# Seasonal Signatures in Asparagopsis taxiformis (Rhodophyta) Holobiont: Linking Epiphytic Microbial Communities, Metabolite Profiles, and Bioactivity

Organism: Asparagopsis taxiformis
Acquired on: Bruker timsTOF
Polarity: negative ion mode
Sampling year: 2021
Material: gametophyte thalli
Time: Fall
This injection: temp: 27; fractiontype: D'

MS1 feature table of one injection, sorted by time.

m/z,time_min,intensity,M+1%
688.9199,11.09,1.3e3,-
591.4300,11.09,1.2e3,-
262.8387,11.12,5.6e3,-
647.3051,11.12,3.0e3,-
646.2936,11.12,2.8e3,-
575.4317,11.12,2.7e3,-
196.8430,11.12,2.2e3,-
679.2041,11.12,2.1e3,-
339.2003,11.12,1.6e3,-
313.1135,11.12,1.5e3,-
759.5102,11.12,1.5e3,-
606.5460,11.12,1.3e3,-
689.1320,11.12,1.2e3,-
688.1418,11.12,1.0e3,-
564.3445,11.15,6.0e3,-
353.3428,11.15,4.1e3,-
759.6167,11.15,3.2e3,60
653.5365,11.15,2.4e3,-
659.4299,11.15,2.3e3,-
292.8926,11.15,2.3e3,-
569.2225,11.15,2.2e3,-
692.5793,11.15,2.1e3,-
642.5265,11.15,2.0e3,-
567.2239,11.15,1.8e3,-
649.3055,11.15,1.8e3,-
469.2289,11.15,1.7e3,-
359.0138,11.15,1.6e3,-
688.2676,11.15,1.5e3,-
688.4320,11.15,1.4e3,-
688.8230,11.15,1.2e3,-
127.0015,11.17,2.7e3,-
311.1174,11.17,2.5e3,-
735.5265,11.17,2.2e3,69
799.5558,11.17,1.6e3,-
799.3548,11.17,1.4e3,-
689.0246,11.17,1.2e3,-
609.5934,11.19,1.9e3,-
789.3253,11.19,1.8e3,-
813.5719,11.19,1.6e3,-
171.1026,11.19,1.4e3,-
